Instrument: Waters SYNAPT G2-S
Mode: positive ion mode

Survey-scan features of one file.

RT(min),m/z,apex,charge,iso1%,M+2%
10.12,91.048,1.8e2,-,-,-
10.12,149.017,1.8e2,-,-,-
10.12,311.167,1.8e2,-,-,-
10.12,257.135,1.6e2,-,-,-
10.12,309.183,1.3e2,-,-,-
10.12,192.134,1.2e2,-,-,-
10.16,237.146,4.2e2,-,-,-
10.16,275.162,2.6e2,-,-,-
10.16,265.175,1.9e2,-,-,-
10.16,233.153,1.9e2,-,-,-
10.16,338.347,1.8e2,-,-,-
10.16,556.462,1.7e2,-,-,-
10.16,271.151,1.6e2,-,-,-
10.16,167.102,1.5e2,-,-,-
10.16,225.107,1.2e2,-,-,-
10.18,219.136,4.5e2,-,-,-
10.18,357.174,3.2e2,-,-,-
10.18,214.917,2.4e2,-,-,-
10.18,190.929,2.0e2,-,-,-
10.18,277.180,2.2e2,-,-,-
10.18,315.161,2.2e2,-,-,-
10.18,145.097,1.9e2,-,-,-
10.18,293.114,1.8e2,-,-,-
10.18,233.114,1.7e2,-,-,-
10.18,317.052,1.6e2,-,-,-
10.18,308.208,1.4e2,-,-,-
10.19,95.079,2.5e2,-,-,-
10.19,101.958,2.2e2,-,-,-
10.19,215.887,2.0e2,-,-,-
10.19,243.138,1.6e2,-,-,-
10.19,192.945,1.4e2,-,-,-
10.19,251.159,1.2e2,-,-,-
10.20,343.216,3.0e2,-,-,-
10.20,453.246,2.4e2,-,-,-
10.20,117.954,2.1e2,-,-,-
10.20,233.069,1.9e2,-,-,-
10.20,133.970,1.1e2,-,-,-
10.21,135.074,2.4e2,-,-,-
10.21,149.090,1.7e2,-,-,-
10.22,412.153,4.0e2,-,-,-
10.22,440.223,2.5e2,-,-,-
10.22,397.276,2.1e2,-,-,-
10.22,611.270,2.0e2,-,-,-
10.22,171.136,1.9e2,-,-,-
10.22,199.146,1.9e2,-,-,-
10.22,227.125,1.5e2,-,-,-
10.22,116.969,1.3e2,-,-,-
10.22,89.934,1.1e2,-,-,-
10.22,133.058,4.1e2,-,-,-
10.22,437.273,3.6e2,-,-,-
10.22,203.103,3.0e2,-,-,-
10.22,279.157,2.7e2,-,-,-
10.22,281.174,2.2e2,-,-,-
10.22,185.111,2.1e2,-,-,-
10.22,270.102,1.9e2,-,-,-
10.22,140.986,1.8e2,-,-,-
10.22,381.192,1.7e2,-,-,-
10.22,271.262,1.5e2,-,-,-
10.24,413.275,4.1e2,-,-,-
10.24,413.156,2.5e2,-,-,-
10.24,315.182,1.8e2,-,-,-
10.24,173.091,1.4e2,-,-,-
10.24,371.191,1.3e2,-,-,-
10.25,365.209,3.8e2,-,-,-
10.25,200.144,3.1e2,-,-,-
10.25,100.503,2.2e2,-,-,-
10.25,263.164,2.2e2,-,-,-
10.25,163.143,2.1e2,-,-,-
10.25,92.960,2.1e2,-,-,-
10.25,191.102,1.9e2,-,-,-
10.25,354.198,1.2e2,-,-,-
10.26,397.172,3.9e2,-,-,-
10.26,365.213,3.0e2,-,-,-
10.26,221.150,3.0e2,-,-,-
10.26,265.180,2.9e2,-,-,-
10.26,170.092,2.1e2,-,-,-
10.26,81.063,1.7e2,-,-,-
10.26,255.120,1.5e2,-,-,-
10.26,198.183,1.5e2,-,-,-
10.26,156.885,1.4e2,-,-,-
10.26,243.085,3.3e2,-,-,-
10.26,233.074,3.3e2,-,-,-
10.26,230.245,2.9e2,-,-,-
10.26,107.079,2.4e2,-,-,-
10.26,309.206,2.1e2,-,-,-
10.26,339.166,1.8e2,-,-,-
10.26,297.171,1.4e2,-,-,-
10.26,284.295,1.3e2,-,-,-
10.26,429.246,1.2e2,-,-,-
10.27,337.260,3.1e2,-,-,-
10.27,489.313,2.6e2,-,-,-
10.27,253.140,2.5e2,-,-,-
10.27,179.138,2.1e2,-,-,-
10.27,323.187,1.9e2,-,-,-
10.27,175.107,1.9e2,-,-,-
10.27,507.275,1.8e2,-,-,-
10.27,361.183,1.2e2,-,-,-
10.27,448.317,1.1e2,-,-,-
10.28,381.186,3.9e2,-,-,-
10.28,119.079,2.3e2,-,-,-
